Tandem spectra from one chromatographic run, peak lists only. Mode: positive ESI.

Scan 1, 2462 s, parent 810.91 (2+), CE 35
	666.13 = 11
	680.07 = 51
	680.97 = 9
	722.68 = 16
	727.65 = 4
	736.53 = 100
	737.51 = 11
	787.82 = 8
	788.50 = 10
	793.17 = 8
	793.96 = 6
	801.79 = 4
	994.49 = 4
	1065.57 = 9
	1066.59 = 3
	1164.53 = 19
	1165.57 = 9
	1221.57 = 8
	1222.52 = 3

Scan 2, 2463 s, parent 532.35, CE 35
	195.21 = 30
	240.15 = 12
	323.12 = 28
	324.02 = 22
	335.41 = 29
	349.23 = 19
	353.11 = 20
	386.90 = 38
	387.55 = 73
	401.02 = 26
	405.45 = 100
	423.05 = 53
	486.32 = 57
	497.57 = 25
	504.15 = 80
	514.16 = 17
	514.76 = 9
	515.38 = 35

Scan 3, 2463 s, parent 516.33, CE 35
	219.36 = 9
	255.97 = 27
	262.20 = 26
	279.23 = 21
	308.10 = 74
	314.34 = 27
	315.90 = 28
	337.21 = 76
	352.38 = 83
	354.30 = 23
	370.44 = 49
	372.05 = 38
	376.41 = 15
	426.80 = 29
	444.35 = 56
	480.52 = 11
	498.12 = 100

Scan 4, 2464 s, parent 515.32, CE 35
	271.02 = 34
	318.81 = 45
	353.44 = 19
	419.15 = 100
	455.15 = 23
	497.53 = 88

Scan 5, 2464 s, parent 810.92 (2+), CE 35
	666.17 = 11
	679.79 = 33
	680.47 = 24
	722.38 = 11
	727.68 = 5
	736.58 = 100
	737.58 = 12
	787.95 = 15
	788.78 = 7
	793.31 = 8
	801.78 = 3
	994.48 = 4
	1065.52 = 6
	1164.52 = 15
	1165.56 = 8
	1221.56 = 7
	1222.50 = 4

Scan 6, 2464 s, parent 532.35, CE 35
	184.16 = 7
	194.78 = 15
	199.24 = 13
	302.46 = 38
	311.72 = 19
	312.97 = 11
	317.34 = 12
	345.27 = 7
	351.46 = 6
	353.49 = 7
	369.88 = 48
	371.31 = 27
	379.51 = 9
	387.37 = 62
	405.38 = 35
	417.45 = 11
	423.24 = 100
	479.24 = 5
	488.30 = 16
	497.24 = 79
	515.18 = 22

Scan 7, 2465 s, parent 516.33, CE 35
	184.22 = 22
	261.32 = 33
	285.30 = 13
	291.08 = 10
	348.97 = 45
	363.23 = 35
	395.33 = 59
	403.55 = 100
	423.43 = 15
	424.42 = 16
	445.46 = 24
	471.96 = 10
	480.59 = 47
	485.41 = 12

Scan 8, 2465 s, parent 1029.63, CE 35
	711.41 = 100

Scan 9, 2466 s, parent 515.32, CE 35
	301.34 = 57
	341.42 = 15
	375.31 = 28
	377.28 = 25
	405.18 = 24
	423.44 = 15
	429.42 = 14
	431.37 = 20
	437.22 = 12
	443.46 = 44
	497.49 = 100

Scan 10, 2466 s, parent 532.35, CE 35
	195.19 = 4
	243.09 = 3
	271.48 = 3
	294.68 = 3
	327.45 = 6
	329.14 = 6
	333.31 = 4
	351.24 = 9
	353.24 = 43
	359.57 = 5
	369.22 = 38
	387.36 = 59
	405.32 = 100
	423.22 = 56
	434.41 = 4
	497.25 = 61
	514.71 = 10

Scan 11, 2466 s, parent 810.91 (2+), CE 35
	666.09 = 8
	680.07 = 45
	680.87 = 7
	722.62 = 11
	727.55 = 5
	736.60 = 100
	737.53 = 8
	788.12 = 20
	793.25 = 7
	801.68 = 3
	994.47 = 4
	995.47 = 4
	1065.55 = 9
	1066.44 = 5
	1164.49 = 17
	1165.56 = 11
	1221.62 = 7
	1222.58 = 3

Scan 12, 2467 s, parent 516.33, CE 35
	238.45 = 72
	266.99 = 93
	353.49 = 74
	388.19 = 48
	397.43 = 13
	402.47 = 15
	422.56 = 77
	480.40 = 19
	485.26 = 13
	495.99 = 100
	498.48 = 75

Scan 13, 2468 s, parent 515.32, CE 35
	245.16 = 39
	286.40 = 37
	339.38 = 27
	353.50 = 46
	363.12 = 100
	367.20 = 24
	443.19 = 39
	459.38 = 24
	486.54 = 22
	497.29 = 40

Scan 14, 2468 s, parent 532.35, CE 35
	169.14 = 9
	171.14 = 3
	208.95 = 4
	249.34 = 6
	253.48 = 6
	257.39 = 3
	259.43 = 6
	273.05 = 7
	275.35 = 5
	279.23 = 3
	291.29 = 5
	301.19 = 7
	303.19 = 4
	309.15 = 7
	312.79 = 4
	319.32 = 8
	335.27 = 6
	341.32 = 17
	351.40 = 16
	353.24 = 17
	369.25 = 54
	387.34 = 94
	405.35 = 100
	423.23 = 77
	496.04 = 5
	497.29 = 65
	514.73 = 12

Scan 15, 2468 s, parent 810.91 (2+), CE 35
	666.12 = 14
	679.85 = 27
	680.46 = 31
	722.41 = 12
	723.20 = 7
	727.76 = 4
	728.70 = 4
	736.57 = 100
	737.39 = 11
	788.06 = 18
	793.13 = 7
	794.06 = 6
	801.71 = 6
	994.45 = 4
	1065.48 = 7
	1066.49 = 4
	1164.60 = 16
	1165.56 = 9
	1221.57 = 6
	1222.57 = 5

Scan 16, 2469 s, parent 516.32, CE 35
	222.21 = 9
	238.35 = 27
	262.56 = 28
	285.97 = 56
	313.18 = 23
	336.51 = 9
	339.43 = 10
	351.96 = 9
	388.42 = 38
	420.57 = 28
	438.14 = 17
	462.32 = 36
	480.33 = 8
	498.14 = 100
	499.75 = 34
	507.28 = 77

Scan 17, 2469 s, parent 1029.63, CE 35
	354.09 = 100
	889.56 = 58

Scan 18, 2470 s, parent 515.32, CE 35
	200.90 = 22
	273.32 = 24
	350.38 = 45
	367.25 = 39
	375.30 = 13
	407.49 = 25
	423.46 = 100
	437.26 = 57
	459.42 = 56
	461.40 = 33
	497.63 = 28
	502.14 = 37

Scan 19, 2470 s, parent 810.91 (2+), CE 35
	665.99 = 13
	680.06 = 46
	680.96 = 5
	722.40 = 6
	723.10 = 6
	728.19 = 3
	736.59 = 100
	737.46 = 7
	788.15 = 18
	792.84 = 3
	793.60 = 8
	994.44 = 3
	1065.49 = 6
	1066.60 = 3
	1164.57 = 15
	1165.53 = 11
	1221.63 = 8
	1222.63 = 4

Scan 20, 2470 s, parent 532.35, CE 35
	187.35 = 3
	261.18 = 3
	277.51 = 5
	291.43 = 5
	306.02 = 4
	313.28 = 5
	315.51 = 4
	323.29 = 3
	333.32 = 11
	341.10 = 4
	351.32 = 4
	353.36 = 17
	369.30 = 30
	387.32 = 43
	405.24 = 100
	423.31 = 72
	497.12 = 63

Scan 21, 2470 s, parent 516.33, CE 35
	200.51 = 6
	301.30 = 17
	311.25 = 11
	315.39 = 4
	359.29 = 5
	372.21 = 22
	388.03 = 9
	406.32 = 5
	419.93 = 14
	424.21 = 43
	438.14 = 15
	466.32 = 11
	480.20 = 19
	488.26 = 18
	498.32 = 100
	502.37 = 41

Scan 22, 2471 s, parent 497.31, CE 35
	159.14 = 6
	199.18 = 6
	243.36 = 11
	245.43 = 8
	259.22 = 8
	261.33 = 18
	263.36 = 7
	277.21 = 6
	285.32 = 6
	301.28 = 7
	303.33 = 10
	315.38 = 7
	323.31 = 7
	327.40 = 8
	333.46 = 9
	335.36 = 44
	337.30 = 20
	341.44 = 11
	351.30 = 20
	359.35 = 11
	369.33 = 39
	377.37 = 6
	387.33 = 38
	405.36 = 100
	423.37 = 15
	443.39 = 18
	461.39 = 16
	479.30 = 59

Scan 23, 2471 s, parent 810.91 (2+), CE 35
	308.24 = 4
	538.21 = 3
	665.85 = 12
	666.55 = 8
	680.10 = 86
	681.08 = 7
	722.39 = 13
	723.00 = 11
	727.81 = 12
	736.38 = 100
	737.02 = 74
	788.16 = 26
	789.02 = 4
	792.88 = 7
	793.59 = 14
	794.39 = 3
	801.72 = 7
	994.33 = 6
	1065.48 = 12
	1066.45 = 7
	1164.54 = 31
	1165.57 = 18
	1221.59 = 10
	1222.55 = 9

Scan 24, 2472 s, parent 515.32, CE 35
	167.32 = 11
	260.30 = 14
	273.22 = 13
	317.45 = 39
	329.33 = 12
	353.40 = 22
	356.93 = 9
	358.41 = 4
	365.52 = 8
	369.18 = 3
	371.45 = 12
	387.20 = 14
	395.22 = 7
	405.34 = 100
	423.17 = 65
	426.52 = 18
	443.89 = 11
	461.39 = 19
	497.30 = 87

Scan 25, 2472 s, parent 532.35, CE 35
	183.13 = 3
	261.35 = 4
	277.27 = 5
	309.23 = 3
	313.13 = 5
	323.37 = 4
	327.32 = 4
	341.23 = 3
	351.27 = 16
	353.32 = 7
	369.39 = 33
	387.24 = 53
	405.34 = 100
	423.20 = 75
	497.20 = 79
	514.78 = 5

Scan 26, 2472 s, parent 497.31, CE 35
	173.08 = 9
	183.18 = 8
	201.19 = 7
	243.27 = 11
	245.24 = 7
	259.31 = 9
	261.37 = 18
	263.21 = 9
	277.44 = 6
	279.33 = 7
	291.21 = 6
	301.34 = 8
	303.36 = 8
	327.38 = 6
	333.30 = 7
	335.28 = 38
	337.40 = 15
	341.37 = 19
	351.27 = 20
	359.34 = 14
	369.40 = 38
	377.40 = 9
	387.34 = 46
	405.30 = 100
	423.25 = 16
	443.30 = 18
	461.26 = 20
	479.33 = 65

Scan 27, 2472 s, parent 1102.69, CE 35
	339.27 = 8
	485.32 = 18
	486.30 = 17
	487.29 = 6
	504.26 = 4
	505.30 = 6
	515.24 = 4
	599.45 = 4
	607.34 = 7
	608.48 = 6
	633.20 = 3
	647.33 = 22
	648.36 = 33
	665.31 = 65
	666.36 = 100
	745.19 = 4
	746.31 = 5
	892.31 = 14
	893.38 = 7
	971.50 = 6
	989.43 = 3
	1044.46 = 32
	1074.45 = 3
	1084.10 = 5
	1084.73 = 41

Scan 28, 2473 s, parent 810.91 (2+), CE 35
	666.07 = 14
	679.84 = 22
	680.46 = 24
	722.66 = 16
	727.64 = 5
	736.66 = 100
	787.87 = 9
	788.70 = 9
	793.18 = 6
	794.02 = 3
	994.49 = 4
	1065.49 = 6
	1066.54 = 3
	1164.53 = 16
	1165.54 = 6
	1221.59 = 5
	1222.56 = 4

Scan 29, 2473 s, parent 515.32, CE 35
	173.23 = 24
	243.21 = 6
	278.83 = 7
	321.30 = 8
	353.45 = 18
	363.25 = 8
	369.25 = 17
	375.50 = 18
	387.32 = 40
	395.56 = 12
	405.56 = 5
	411.46 = 29
	423.42 = 100
	443.06 = 17
	479.61 = 23
	497.50 = 28
	501.03 = 39

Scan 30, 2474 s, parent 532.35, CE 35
	243.38 = 4
	277.45 = 4
	287.34 = 5
	297.39 = 3
	303.24 = 5
	313.11 = 6
	333.29 = 4
	341.27 = 6
	345.49 = 4
	351.31 = 11
	353.29 = 7
	369.27 = 36
	386.79 = 4
	387.46 = 35
	405.31 = 100
	423.19 = 56
	497.15 = 71

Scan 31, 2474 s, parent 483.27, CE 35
	184.31 = 5
	202.04 = 13
	207.19 = 16
	216.04 = 14
	235.35 = 6
	277.72 = 23
	283.16 = 23
	284.15 = 7
	297.90 = 16
	305.31 = 11
	332.25 = 9
	352.13 = 14
	355.84 = 21
	359.17 = 23
	367.54 = 22
	401.17 = 18
	404.85 = 24
	412.15 = 6
	412.94 = 5
	419.27 = 46
	423.30 = 12
	439.39 = 24
	447.24 = 6
	463.02 = 5
	465.23 = 100
	466.13 = 18
	473.83 = 27

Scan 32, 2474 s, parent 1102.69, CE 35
	339.29 = 6
	485.41 = 29
	486.36 = 17
	504.32 = 4
	514.34 = 3
	536.20 = 4
	607.31 = 8
	608.37 = 7
	632.33 = 3
	647.31 = 29
	648.39 = 19
	665.28 = 100
	666.27 = 68
	745.40 = 3
	746.37 = 4
	834.18 = 5
	874.57 = 4
	891.59 = 4
	892.40 = 12
	893.49 = 6
	970.38 = 3
	971.52 = 5
	989.62 = 4
	1043.63 = 9
	1044.57 = 18
	1074.71 = 3
	1083.66 = 17
	1084.72 = 34

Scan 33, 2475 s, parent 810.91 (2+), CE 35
	665.90 = 8
	666.52 = 6
	679.81 = 29
	680.42 = 27
	722.46 = 12
	723.27 = 5
	727.68 = 4
	736.62 = 100
	737.51 = 10
	787.94 = 9
	788.61 = 10
	793.61 = 6
	801.49 = 4
	994.48 = 4
	1065.58 = 6
	1066.63 = 4
	1164.57 = 17
	1165.55 = 9
	1221.61 = 8
	1222.66 = 4

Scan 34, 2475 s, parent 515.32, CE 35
	313.37 = 12
	350.23 = 52
	353.23 = 32
	367.35 = 40
	369.38 = 12
	375.49 = 19
	376.92 = 31
	379.57 = 40
	387.51 = 27
	401.26 = 28
	405.55 = 17
	419.41 = 23
	423.22 = 12
	474.03 = 8
	497.41 = 100

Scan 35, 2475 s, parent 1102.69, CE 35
	339.28 = 9
	357.37 = 3
	372.24 = 3
	485.32 = 20
	486.31 = 16
	487.34 = 4
	504.21 = 5
	598.42 = 4
	607.29 = 10
	608.48 = 4
	632.38 = 4
	647.27 = 29
	648.29 = 15
	665.30 = 100
	666.29 = 41
	745.50 = 5
	746.34 = 3
	891.32 = 4
	892.39 = 12
	893.47 = 3
	970.41 = 3
	971.60 = 7
	989.66 = 3
	1043.40 = 14
	1044.49 = 12
	1074.64 = 4
	1083.60 = 19
	1084.69 = 26

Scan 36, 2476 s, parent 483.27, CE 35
	237.36 = 8
	248.82 = 18
	269.73 = 7
	270.98 = 9
	283.05 = 8
	283.99 = 4
	289.32 = 19
	300.36 = 8
	306.98 = 10
	311.19 = 9
	336.82 = 6
	337.44 = 6
	351.91 = 8
	359.22 = 13
	401.44 = 4
	411.32 = 29
	423.28 = 17
	436.70 = 18
	442.05 = 14
	443.39 = 5
	447.33 = 3
	459.96 = 27
	465.09 = 100
	466.40 = 9
	467.50 = 8
	474.92 = 28
	482.89 = 8

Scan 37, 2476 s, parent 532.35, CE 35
	161.36 = 3
	179.25 = 4
	199.38 = 4
	214.97 = 6
	267.02 = 5
	291.29 = 7
	297.10 = 3
	303.37 = 6
	315.08 = 3
	341.19 = 5
	351.19 = 32
	353.28 = 8
	357.69 = 4
	369.33 = 33
	387.31 = 75
	405.32 = 100
	423.23 = 74
	440.15 = 7
	458.19 = 3
	474.19 = 6
	497.05 = 73
	514.72 = 7

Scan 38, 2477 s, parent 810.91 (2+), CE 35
	308.26 = 3
	456.31 = 3
	665.82 = 12
	666.69 = 11
	680.06 = 91
	680.91 = 9
	722.60 = 18
	727.78 = 10
	736.34 = 100
	737.01 = 81
	788.14 = 28
	788.95 = 4
	793.25 = 12
	794.14 = 4
	801.71 = 8
	994.45 = 4
	995.51 = 3
	1065.63 = 11
	1066.55 = 6
	1164.52 = 27
	1165.44 = 19
	1166.55 = 3
	1221.60 = 12
	1222.59 = 9

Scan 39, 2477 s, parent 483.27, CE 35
	184.10 = 29
	185.09 = 17
	283.49 = 8
	311.59 = 14
	315.14 = 12
	332.66 = 10
	334.29 = 5
	335.45 = 14
	355.90 = 15
	357.69 = 51
	398.57 = 6
	411.27 = 6
	417.31 = 17
	423.22 = 8
	427.11 = 12
	434.29 = 22
	437.51 = 20
	442.16 = 5
	447.26 = 32
	465.33 = 100
	466.26 = 35
	474.03 = 14
	474.82 = 29

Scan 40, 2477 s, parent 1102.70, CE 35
	339.16 = 6
	485.33 = 19
	486.24 = 18
	487.41 = 4
	504.32 = 5
	505.41 = 4
	598.37 = 4
	607.29 = 6
	608.41 = 6
	637.22 = 3
	647.28 = 26
	648.42 = 20
	665.31 = 100
	666.28 = 60
	746.40 = 3
	891.52 = 5
	892.35 = 10
	893.39 = 6
	971.42 = 5
	1043.52 = 10
	1044.56 = 13
	1074.63 = 5
	1083.67 = 12
	1084.61 = 35

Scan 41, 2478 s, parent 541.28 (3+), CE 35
	491.60 = 12
	498.05 = 3
	510.02 = 10
	525.96 = 4
	680.34 = 6
	736.82 = 100
	737.46 = 8

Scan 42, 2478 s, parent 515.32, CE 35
	271.34 = 12
	321.48 = 31
	333.56 = 7
	350.33 = 49
	382.12 = 20
	384.48 = 38
	423.20 = 100
	448.21 = 30
	455.39 = 5
	470.29 = 36
	471.24 = 22
	471.90 = 20
	483.64 = 7
	487.37 = 50
	497.34 = 72

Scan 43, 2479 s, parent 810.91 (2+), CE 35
	308.21 = 4
	456.22 = 4
	665.91 = 10
	666.57 = 9
	680.14 = 67
	681.00 = 11
	722.33 = 8
	722.94 = 11
	727.96 = 8
	736.46 = 100
	737.08 = 57
	788.10 = 21
	789.00 = 5
	793.27 = 15
	794.11 = 3
	801.77 = 4
	994.51 = 5
	1065.47 = 12
	1066.45 = 5
	1164.53 = 25
	1165.53 = 11
	1221.52 = 10
	1222.60 = 6

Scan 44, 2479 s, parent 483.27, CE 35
	184.15 = 46
	185.39 = 5
	204.08 = 4
	253.04 = 6
	263.16 = 4
	269.21 = 6
	282.82 = 5
	305.06 = 9
	309.26 = 9
	323.65 = 6
	335.29 = 8
	353.45 = 8
	354.33 = 5
	360.59 = 4
	371.38 = 10
	381.63 = 6
	385.08 = 7
	386.93 = 12
	402.18 = 31
	409.60 = 7
	437.35 = 13
	441.91 = 9
	447.21 = 8
	465.27 = 100
	466.01 = 6

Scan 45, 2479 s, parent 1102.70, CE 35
	339.23 = 8
	357.25 = 4
	372.22 = 4
	391.16 = 4
	485.36 = 26
	486.31 = 20
	487.32 = 6
	504.29 = 5
	505.23 = 4
	536.30 = 5
	607.32 = 12
	608.35 = 9
	632.36 = 4
	647.23 = 30
	648.39 = 32
	665.28 = 100
	666.36 = 91
	834.30 = 4
	891.59 = 7
	892.47 = 12
	893.38 = 5
	971.52 = 7
	989.46 = 5
	1043.44 = 9
	1044.57 = 19
	1074.67 = 4
	1083.51 = 11
	1084.71 = 46

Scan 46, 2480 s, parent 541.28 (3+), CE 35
	491.52 = 11
	498.00 = 3
	509.81 = 8
	525.90 = 8
	680.23 = 5
	736.83 = 100
	737.45 = 9

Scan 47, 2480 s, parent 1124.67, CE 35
	994.62 = 7
	995.57 = 6
	1037.61 = 4
	1038.68 = 4
	1065.64 = 100
	1066.65 = 89
	1095.67 = 4
	1096.67 = 3
	1105.66 = 23
	1106.67 = 22

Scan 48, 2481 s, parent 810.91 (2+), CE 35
	308.31 = 4
	666.03 = 20
	666.98 = 4
	679.86 = 54
	680.52 = 37
	722.58 = 22
	723.44 = 4
	727.38 = 3
	728.12 = 5
	736.40 = 100
	737.09 = 78
	787.89 = 17
	788.65 = 16
	792.81 = 3
	793.63 = 14
	801.69 = 7
	994.56 = 5
	995.44 = 4
	1065.51 = 17
	1066.57 = 5
	1164.48 = 28
	1165.43 = 15
	1166.44 = 3
	1221.55 = 13
	1222.58 = 5

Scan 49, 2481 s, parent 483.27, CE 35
	159.22 = 6
	184.05 = 20
	185.15 = 8
	217.58 = 9
	247.08 = 16
	277.23 = 21
	305.41 = 9
	311.28 = 10
	323.31 = 12
	333.10 = 5
	335.42 = 3
	343.51 = 10
	347.38 = 15
	391.14 = 10
	411.29 = 8
	417.34 = 11
	437.19 = 16
	446.62 = 5
	447.34 = 32
	455.12 = 5
	456.06 = 11
	464.90 = 28
	465.51 = 100
	466.36 = 39
	466.98 = 14
	474.08 = 10

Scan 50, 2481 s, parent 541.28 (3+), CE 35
	491.53 = 10
	509.89 = 9
	525.92 = 3
	680.40 = 4
	736.87 = 100

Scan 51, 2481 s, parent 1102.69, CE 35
	339.20 = 10
	340.22 = 3
	485.24 = 15
	486.31 = 24
	487.43 = 4
	536.68 = 3
	607.30 = 5
	608.39 = 8
	633.36 = 4
	647.35 = 22
	648.38 = 34
	665.30 = 69
	666.29 = 100
	746.36 = 6
	834.79 = 4
	891.64 = 4
	892.53 = 9
	893.32 = 7
	971.49 = 6
	989.51 = 5
	1043.55 = 4
	1044.55 = 19
	1084.40 = 45
	1085.00 = 16

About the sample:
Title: Comparison of leaf metabolites among spinach varieties 2
